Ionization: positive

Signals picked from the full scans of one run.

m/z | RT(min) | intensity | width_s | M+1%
327.071 | 0.40 | 4.2e4 | 2 | 11
205.101 | 0.41 | 3.8e5 | 2 | 8
204.123 | 0.41 | 1.2e5 | 2 | -
146.026 | 0.41 | 7.8e4 | 2 | -
177.957 | 0.42 | 1.2e5 | 9 | -
136.931 | 0.43 | 3.0e4 | 9 | -
214.920 | 0.52 | 1.0e6 | 1 | -
84.960 | 0.52 | 9.2e5 | 1 | -
232.930 | 0.52 | 9.5e4 | 1 | -
316.056 | 0.52 | 3.3e4 | 2 | -
196.986 | 0.54 | 2.5e4 | 2 | -
205.100 | 0.54 | 3.9e5 | 2 | 7
113.036 | 0.54 | 1.7e5 | 1 | -
146.028 | 0.54 | 6.6e4 | 2 | -
112.050 | 0.54 | 3.7e4 | 2 | -
283.041 | 0.54 | 2.8e4 | 2 | -
124.041 | 0.55 | 9.0e4 | 1 | 6
219.020 | 0.55 | 1.6e5 | 2 | 5
174.992 | 0.55 | 1.3e5 | 3 | 4
110.012 | 0.55 | 3.3e4 | 2 | -
110.976 | 0.55 | 2.6e4 | 3 | -
188.024 | 0.55 | 2.4e4 | 3 | -
169.037 | 0.56 | 1.3e5 | 2 | -
237.027 | 0.56 | 3.5e4 | 3 | -
201.006 | 0.56 | 3.5e4 | 3 | 6
113.964 | 0.56 | 3.2e4 | 34 | 7
226.961 | 0.56 | 3.2e4 | 3 | -
152.003 | 0.56 | 2.9e4 | 2 | 5
170.013 | 0.56 | 2.6e4 | 3 | 5
204.123 | 0.56 | 1.5e5 | 2 | -
134.118 | 0.57 | 5.9e4 | 2 | -
123.056 | 0.57 | 1.2e6 | 2 | 4
150.059 | 0.57 | 6.6e4 | 2 | 5
133.033 | 0.58 | 1.7e5 | 2 | -
265.023 | 0.59 | 3.7e4 | 4 | -
324.044 | 0.59 | 2.4e4 | 2 | 9
137.048 | 0.60 | 4.2e6 | 4 | 11
159.029 | 0.60 | 1.8e5 | 3 | -
311.030 | 0.60 | 3.9e4 | 2 | 11
409.001 | 0.60 | 3.5e4 | 2 | 11
220.999 | 0.60 | 1.9e5 | 3 | 6
119.035 | 0.60 | 1.5e5 | 3 | -
137.317 | 0.60 | 1.4e5 | 2 | -
137.899 | 0.60 | 5.4e4 | 2 | -
110.035 | 0.60 | 4.8e4 | 3 | -
357.036 | 0.60 | 4.6e4 | 2 | 21
374.026 | 0.60 | 3.7e4 | 2 | 15
193.003 | 0.60 | 3.1e4 | 3 | -
205.021 | 0.60 | 2.8e4 | 3 | -
237.989 | 0.60 | 2.4e4 | 3 | -
282.119 | 0.67 | 3.0e4 | 3 | 12
320.030 | 0.68 | 2.6e4 | 3 | 11
153.041 | 0.68 | 9.3e5 | 3 | 4
130.050 | 0.68 | 1.1e5 | 3 | -
136.015 | 0.68 | 4.8e4 | 3 | -
236.995 | 0.68 | 4.0e4 | 4 | -
297.038 | 0.68 | 3.1e4 | 3 | -
110.034 | 0.68 | 2.6e4 | 2 | -
348.071 | 0.69 | 1.7e5 | 3 | 9
248.149 | 0.72 | 3.4e5 | 6 | 10
202.180 | 0.76 | 6.9e4 | 4 | 10
206.048 | 0.79 | 5.0e4 | 5 | 9
171.535 | 0.82 | 2.7e4 | 6 | 15
152.058 | 0.83 | 8.1e4 | 8 | -
113.036 | 0.83 | 4.3e4 | 6 | -
329.028 | 0.84 | 1.1e5 | 6 | 10
267.059 | 0.84 | 2.3e5 | 4 | 8
136.077 | 0.86 | 4.2e5 | 4 | -
165.057 | 0.86 | 3.1e5 | 4 | 8
182.081 | 0.86 | 2.8e5 | 4 | 8
123.044 | 0.86 | 1.7e5 | 4 | 6
119.049 | 0.86 | 1.5e5 | 4 | 7
147.044 | 0.86 | 1.1e5 | 4 | 9
95.049 | 0.86 | 4.2e4 | 4 | 6
91.054 | 0.86 | 4.2e4 | 4 | 7
266.033 | 0.87 | 3.4e4 | 4 | -
248.149 | 0.88 | 2.5e5 | 7 | 9
132.102 | 0.92 | 3.0e4 | 3 | -
86.097 | 0.92 | 2.7e4 | 3 | -
216.053 | 0.92 | 2.4e4 | 3 | -
132.102 | 1.00 | 8.7e4 | 3 | 6
216.056 | 1.00 | 6.7e4 | 3 | 7
86.097 | 1.00 | 4.6e4 | 3 | 6
214.920 | 1.02 | 9.7e5 | 1 | -
84.960 | 1.02 | 9.5e5 | 1 | -
186.924 | 1.02 | 2.0e5 | 2 | -
344.880 | 1.02 | 1.8e5 | 3 | -
298.044 | 1.02 | 1.0e5 | 1 | -
232.930 | 1.02 | 9.0e4 | 1 | -
88.953 | 1.02 | 2.8e4 | 2 | -
110.009 | 1.24 | 2.9e4 | 71 | -
141.959 | 1.25 | 2.9e4 | 77 | -
268.103 | 1.25 | 2.6e4 | 5 | 12
218.142 | 1.29 | 4.6e4 | 5 | 10
236.073 | 1.34 | 2.8e4 | 8 | -
236.070 | 1.35 | 3.0e4 | 21 | -
307.045 | 1.47 | 1.1e5 | 8 | 10
152.058 | 1.47 | 9.1e4 | 6 | 6
291.070 | 1.48 | 3.5e5 | 7 | 9
353.041 | 1.48 | 3.1e4 | 6 | 14
137.047 | 1.48 | 6.7e5 | 6 | 4
559.150 | 1.48 | 2.0e5 | 4 | 18
214.920 | 1.52 | 9.8e5 | 1 | -
84.960 | 1.52 | 9.4e5 | 1 | -
186.924 | 1.52 | 2.1e5 | 4 | -
238.886 | 1.52 | 1.0e5 | 2 | -
232.930 | 1.52 | 9.6e4 | 1 | -
88.952 | 1.52 | 2.7e4 | 1 | -
141.000 | 1.52 | 2.3e4 | 1 | -
236.073 | 1.57 | 2.8e4 | 4 | -
214.090 | 1.64 | 6.8e4 | 78 | -
236.073 | 1.64 | 2.7e4 | 3 | -
173.079 | 1.67 | 4.6e4 | 5 | 5
236.070 | 1.72 | 2.9e4 | 11 | -
143.998 | 1.74 | 1.2e5 | 52 | 3
137.046 | 1.77 | 2.5e4 | 4 | -
192.066 | 1.83 | 6.3e4 | 3 | 10
146.060 | 1.83 | 3.3e4 | 3 | -
209.093 | 1.83 | 3.3e4 | 3 | 11
346.034 | 1.87 | 3.3e4 | 2 | 22
542.066 | 1.87 | 2.6e4 | 2 | 16
355.039 | 1.87 | 2.5e4 | 2 | 22
112.051 | 1.88 | 2.7e4 | 2 | -
153.041 | 1.88 | 8.5e4 | 2 | 5
307.066 | 1.88 | 3.9e4 | 2 | 11
152.058 | 1.88 | 3.8e4 | 2 | -
120.083 | 1.90 | 2.9e6 | 3 | 10
166.088 | 1.90 | 5.4e5 | 3 | 8
95.051 | 1.90 | 7.2e4 | 3 | 5
250.038 | 1.90 | 5.9e4 | 3 | -
369.111 | 1.90 | 4.6e4 | 2 | 17
149.061 | 1.90 | 3.9e4 | 3 | 9
103.055 | 1.91 | 5.6e5 | 2 | 6
118.066 | 1.91 | 6.0e4 | 2 | -
120.337 | 1.91 | 4.9e4 | 2 | -
102.047 | 1.91 | 2.8e4 | 2 | -
91.054 | 1.91 | 2.7e4 | 2 | 8
320.099 | 1.93 | 2.7e5 | 2 | 9
336.071 | 1.94 | 4.1e4 | 2 | 11
617.203 | 1.94 | 2.8e4 | 2 | 23
488.235 | 1.97 | 4.7e4 | 2 | 20
214.920 | 2.02 | 1.1e6 | 1 | 4
84.960 | 2.02 | 9.4e5 | 1 | -
186.924 | 2.02 | 2.1e5 | 3 | -
398.199 | 2.02 | 4.7e4 | 2 | -
241.981 | 2.02 | 4.0e4 | 2 | -
88.953 | 2.02 | 2.8e4 | 1 | -
217.107 | 2.11 | 4.5e5 | 2 | 6
220.117 | 2.11 | 3.5e4 | 2 | 9
230.141 | 2.12 | 1.1e5 | 2 | 12
384.115 | 2.14 | 8.0e4 | 2 | 14
207.111 | 2.20 | 2.9e4 | 2 | -
232.157 | 2.22 | 5.4e5 | 2 | 9
417.244 | 2.22 | 1.4e5 | 2 | 17
302.195 | 2.24 | 2.8e4 | 2 | 17
142.976 | 2.28 | 2.4e4 | 25 | -
261.133 | 2.30 | 1.0e5 | 2 | -
276.181 | 2.33 | 3.1e4 | 2 | -
485.359 | 2.33 | 5.6e4 | 2 | 23
243.184 | 2.33 | 3.6e4 | 2 | 26
188.071 | 2.34 | 1.4e6 | 2 | 9
146.060 | 2.34 | 2.0e5 | 2 | 7
118.066 | 2.34 | 1.0e5 | 2 | 7
205.097 | 2.34 | 6.0e4 | 2 | 11
170.060 | 2.34 | 4.1e4 | 2 | 12
159.092 | 2.34 | 2.9e4 | 2 | -
188.318 | 2.34 | 2.6e4 | 2 | -
117.058 | 2.34 | 2.5e4 | 2 | -
132.081 | 2.34 | 2.4e4 | 2 | 14
708.362 | 2.36 | 2.6e4 | 2 | 6
143.998 | 2.39 | 6.4e4 | 40 | 4
276.181 | 2.41 | 2.4e4 | 2 | -
305.158 | 2.44 | 6.6e4 | 2 | 11
214.920 | 2.52 | 1.1e6 | 1 | 4
84.960 | 2.52 | 9.0e5 | 1 | -
186.924 | 2.52 | 2.0e5 | 2 | -
298.044 | 2.52 | 6.4e4 | 1 | -
362.890 | 2.52 | 2.6e4 | 3 | -
349.184 | 2.56 | 5.5e4 | 2 | 13
327.200 | 2.56 | 2.4e4 | 3 | 17
327.204 | 2.56 | 2.3e4 | 3 | -
828.421 | 2.60 | 8.6e4 | 2 | -
710.508 | 2.60 | 4.5e4 | 2 | -
621.573 | 2.60 | 4.0e4 | 2 | -
827.755 | 2.60 | 3.2e4 | 2 | 82
679.067 | 2.60 | 2.8e4 | 2 | -
834.414 | 2.60 | 2.7e4 | 2 | -
660.773 | 2.60 | 2.4e4 | 2 | -
770.735 | 2.60 | 2.4e4 | 2 | -
660.916 | 2.60 | 2.3e4 | 3 | -
709.937 | 2.61 | 2.0e5 | 2 | 2
710.078 | 2.61 | 1.8e5 | 2 | 1
710.220 | 2.61 | 1.4e5 | 2 | -
828.091 | 2.61 | 1.3e5 | 2 | 4
709.794 | 2.61 | 1.3e5 | 2 | 5
827.925 | 2.61 | 8.8e4 | 2 | 133
710.366 | 2.61 | 8.0e4 | 2 | -
621.321 | 2.61 | 5.0e4 | 2 | -
621.445 | 2.61 | 4.9e4 | 2 | -
709.648 | 2.61 | 4.7e4 | 2 | 43
621.195 | 2.61 | 3.5e4 | 2 | 68
993.501 | 2.61 | 3.0e4 | 2 | 10
993.704 | 2.61 | 3.0e4 | 2 | -
792.072 | 2.61 | 2.3e4 | 2 | -
679.210 | 2.61 | 2.3e4 | 2 | -
652.804 | 2.61 | 2.8e4 | 3 | 59
316.212 | 2.62 | 2.7e5 | 2 | 13
246.170 | 2.64 | 9.3e4 | 2 | 11
393.208 | 2.66 | 3.5e4 | 2 | 16
388.254 | 2.66 | 2.4e4 | 2 | 14
617.361 | 2.69 | 2.9e4 | 2 | 27
246.170 | 2.70 | 9.8e4 | 2 | -
758.770 | 2.70 | 7.8e4 | 2 | 12
759.176 | 2.70 | 6.9e4 | 2 | -
777.883 | 2.70 | 6.2e4 | 2 | 49
778.138 | 2.70 | 5.3e4 | 2 | -
948.460 | 2.70 | 4.1e4 | 2 | 11
759.373 | 2.70 | 4.0e4 | 2 | -
777.634 | 2.70 | 3.4e4 | 2 | 42
758.973 | 2.71 | 9.2e4 | 2 | -
948.213 | 2.71 | 3.6e4 | 2 | 93
758.569 | 2.71 | 3.4e4 | 2 | 68
432.279 | 2.75 | 3.0e4 | 2 | 18
437.235 | 2.75 | 2.8e4 | 2 | 16
599.387 | 2.76 | 3.9e4 | 2 | 31
476.305 | 2.83 | 2.4e4 | 2 | 19
565.603 | 2.86 | 4.7e4 | 2 | 89
520.803 | 2.88 | 6.0e4 | 2 | 50
214.920 | 3.02 | 1.0e6 | 1 | 4
84.960 | 3.02 | 8.1e5 | 1 | -
186.924 | 3.02 | 1.9e5 | 2 | -
344.880 | 3.02 | 1.8e5 | 2 | -
232.930 | 3.02 | 9.3e4 | 1 | -
298.044 | 3.02 | 6.0e4 | 1 | -
726.338 | 3.11 | 2.4e4 | 2 | 76
239.088 | 3.16 | 3.9e4 | 3 | 11
182.191 | 3.17 | 7.7e4 | 2 | 11
286.227 | 3.21 | 3.5e4 | 2 | 43
430.242 | 3.21 | 4.1e4 | 2 | 19
705.228 | 3.33 | 5.4e4 | 4 | -
846.064 | 3.33 | 4.1e4 | 4 | -
769.245 | 3.33 | 6.0e4 | 3 | -
846.170 | 3.33 | 3.5e4 | 4 | -
705.391 | 3.34 | 3.2e4 | 4 | -
846.267 | 3.35 | 2.4e4 | 2 | -
769.335 | 3.36 | 3.7e4 | 2 | -
939.956 | 3.36 | 3.5e4 | 6 | -
940.069 | 3.37 | 3.1e4 | 6 | -
940.178 | 3.37 | 2.7e4 | 5 | -
998.690 | 3.38 | 3.4e4 | 2 | -
214.920 | 3.52 | 1.0e6 | 1 | 4
84.960 | 3.52 | 8.7e5 | 1 | -
186.924 | 3.52 | 1.9e5 | 2 | -
218.212 | 3.54 | 9.2e4 | 2 | 11
695.881 | 3.60 | 2.7e4 | 2 | 72
233.080 | 3.62 | 1.6e5 | 2 | 9
142.976 | 3.67 | 3.6e4 | 236 | -
593.332 | 3.71 | 3.7e4 | 2 | 34
595.348 | 3.73 | 1.1e6 | 2 | 25
317.152 | 3.73 | 4.5e4 | 3 | 35
595.598 | 3.73 | 4.1e4 | 2 | -
760.581 | 3.93 | 2.3e4 | 24 | -
214.920 | 4.01 | 9.3e5 | 1 | -
84.960 | 4.01 | 8.1e5 | 1 | -
232.930 | 4.01 | 8.5e4 | 1 | -
298.045 | 4.01 | 4.5e4 | 2 | -
471.183 | 4.21 | 2.5e4 | 2 | 18
246.244 | 4.27 | 1.5e5 | 2 | 12
479.142 | 4.27 | 3.2e4 | 3 | 18
435.167 | 4.28 | 1.8e5 | 3 | 16
187.127 | 4.28 | 1.3e5 | 2 | 9
261.110 | 4.32 | 5.4e4 | 3 | 12
261.110 | 4.40 | 1.5e5 | 3 | 12
214.920 | 4.51 | 9.1e5 | 1 | 4
84.960 | 4.51 | 8.2e5 | 1 | -
298.045 | 4.51 | 4.0e4 | 2 | -
158.154 | 4.66 | 1.3e5 | 3 | 7
225.195 | 4.72 | 5.1e4 | 2 | 14
158.027 | 4.77 | 2.9e4 | 419 | -
130.967 | 4.79 | 2.8e4 | 172 | -
97.992 | 4.84 | 4.7e4 | 245 | -
274.276 | 4.89 | 4.2e5 | 2 | 13
299.183 | 4.90 | 3.6e4 | 2 | 13
230.246 | 4.92 | 4.0e4 | 3 | 13
290.271 | 4.95 | 1.0e5 | 2 | 14
597.362 | 4.97 | 5.0e4 | 3 | 30
214.919 | 5.01 | 8.9e5 | 1 | 4
84.960 | 5.01 | 7.8e5 | 1 | -
186.924 | 5.01 | 1.7e5 | 2 | -
232.930 | 5.01 | 8.0e4 | 1 | -
125.987 | 5.02 | 1.9e5 | 120 | -
200.237 | 5.06 | 2.4e4 | 3 | 13
288.291 | 5.08 | 2.7e4 | 2 | 19
491.232 | 5.11 | 5.3e4 | 2 | 21
215.158 | 5.11 | 4.4e4 | 3 | 11
242.285 | 5.12 | 2.2e5 | 2 | 13
230.249 | 5.21 | 4.3e4 | 2 | 15
280.263 | 5.32 | 3.1e4 | 2 | 18
174.127 | 5.32 | 2.3e4 | 3 | 14
387.323 | 5.33 | 5.4e4 | 2 | 18
437.193 | 5.41 | 2.5e4 | 3 | 22
459.245 | 5.45 | 9.1e5 | 3 | 19
475.221 | 5.45 | 1.9e5 | 3 | 18
238.112 | 5.45 | 4.6e4 | 3 | 21
459.465 | 5.45 | 4.4e4 | 3 | 6
413.337 | 5.48 | 6.5e4 | 2 | 22
302.305 | 5.50 | 3.4e4 | 2 | 20
214.919 | 5.51 | 8.4e5 | 1 | 4
84.960 | 5.51 | 6.7e5 | 1 | -
186.924 | 5.51 | 1.6e5 | 2 | -
232.930 | 5.51 | 7.2e4 | 1 | -
279.097 | 5.51 | 4.1e4 | 1 | -
354.284 | 5.62 | 9.4e4 | 3 | 15
359.239 | 5.62 | 7.9e4 | 3 | 15
337.105 | 5.62 | 1.1e5 | 3 | 15
468.310 | 5.63 | 1.2e5 | 3 | 18
104.106 | 5.63 | 2.5e4 | 3 | 5
282.281 | 5.72 | 6.3e5 | 2 | 14
300.291 | 5.72 | 5.4e4 | 2 | 17
289.143 | 5.74 | 6.4e4 | 2 | 13
416.338 | 5.75 | 5.7e4 | 3 | 21
494.324 | 5.80 | 1.5e5 | 5 | 19
266.638 | 5.80 | 3.4e4 | 5 | 24
372.309 | 5.81 | 4.8e4 | 2 | 20
255.193 | 5.83 | 2.9e4 | 3 | -
299.222 | 5.84 | 1.4e5 | 3 | 13
343.245 | 5.86 | 3.3e4 | 3 | 17
302.305 | 5.87 | 3.6e4 | 3 | 19
520.341 | 5.91 | 1.4e5 | 3 | 22
544.338 | 5.92 | 2.6e4 | 3 | 27
442.350 | 5.93 | 2.5e4 | 4 | 29
442.355 | 5.93 | 2.3e4 | 3 | 30
482.325 | 5.96 | 5.7e4 | 3 | 22
526.294 | 5.97 | 4.8e4 | 3 | 27
398.327 | 5.97 | 3.3e4 | 3 | 22
568.341 | 5.99 | 8.3e4 | 3 | 26
478.294 | 6.00 | 1.8e5 | 3 | 19
502.293 | 6.00 | 9.9e4 | 3 | 21
214.920 | 6.01 | 8.3e5 | 1 | 4
84.960 | 6.01 | 6.7e5 | 1 | -
520.341 | 6.02 | 2.1e6 | 3 | 21
279.650 | 6.02 | 3.3e5 | 3 | 24
542.323 | 6.02 | 3.1e5 | 2 | 21
544.341 | 6.02 | 3.0e5 | 3 | 22
520.574 | 6.02 | 8.8e4 | 3 | 15
604.293 | 6.02 | 5.9e4 | 3 | 25
291.646 | 6.02 | 5.4e4 | 3 | 28
566.322 | 6.02 | 4.0e4 | 2 | -
520.752 | 6.02 | 2.8e4 | 2 | 12
271.660 | 6.02 | 2.8e4 | 3 | 42
321.624 | 6.02 | 2.6e4 | 3 | -
104.107 | 6.03 | 1.2e5 | 4 | 5
448.344 | 6.09 | 4.3e4 | 3 | 25
424.342 | 6.11 | 1.4e5 | 3 | 21
479.261 | 6.13 | 2.8e4 | 3 | -
508.340 | 6.13 | 2.8e4 | 3 | 25
454.292 | 6.15 | 2.9e4 | 3 | 18
279.233 | 6.15 | 3.5e4 | 3 | 17
496.339 | 6.17 | 7.0e5 | 3 | 17
267.648 | 6.17 | 1.0e5 | 3 | 23
518.322 | 6.17 | 8.3e4 | 3 | 20
104.106 | 6.17 | 6.7e4 | 3 | 4
496.567 | 6.17 | 2.9e4 | 2 | 4
580.291 | 6.17 | 2.5e4 | 3 | 26
478.321 | 6.23 | 3.7e4 | 3 | 30
303.232 | 6.24 | 2.4e4 | 3 | 19
546.354 | 6.26 | 6.9e4 | 3 | 26
269.210 | 6.27 | 1.3e5 | 3 | 12
752.515 | 6.27 | 6.8e4 | 3 | 35
313.236 | 6.27 | 5.1e5 | 3 | 13
291.254 | 6.27 | 3.8e4 | 3 | 17
708.487 | 6.28 | 1.6e5 | 3 | 31
357.262 | 6.28 | 6.2e4 | 3 | 17
246.623 | 6.28 | 6.0e4 | 3 | 23
335.278 | 6.28 | 4.1e4 | 3 | -
492.240 | 6.28 | 3.5e4 | 3 | 18
449.198 | 6.28 | 3.0e4 | 3 | 17
336.309 | 6.28 | 2.6e4 | 3 | 19
454.295 | 6.28 | 7.1e5 | 3 | 15
476.274 | 6.28 | 5.6e4 | 3 | 20
436.282 | 6.28 | 5.4e4 | 3 | 20
713.443 | 6.28 | 3.1e4 | 3 | 33
454.510 | 6.28 | 2.9e4 | 3 | -
494.292 | 6.29 | 5.1e4 | 2 | 51
664.463 | 6.30 | 2.5e5 | 3 | 29
669.418 | 6.30 | 5.5e4 | 3 | 26
496.343 | 6.31 | 4.4e6 | 4 | 51
518.322 | 6.31 | 1.8e6 | 3 | 19
267.648 | 6.31 | 1.1e6 | 3 | 22
496.567 | 6.31 | 4.3e5 | 3 | 22
515.317 | 6.31 | 3.4e5 | 2 | 48
496.854 | 6.31 | 1.4e5 | 3 | -
534.294 | 6.31 | 1.1e5 | 3 | 19
478.330 | 6.31 | 8.3e4 | 3 | 20
497.859 | 6.31 | 7.6e4 | 3 | -
518.555 | 6.31 | 7.6e4 | 3 | 6
459.250 | 6.31 | 7.5e4 | 3 | 17
276.654 | 6.31 | 5.8e4 | 4 | 27
497.963 | 6.31 | 4.9e4 | 2 | -
991.668 | 6.31 | 4.5e4 | 2 | 50
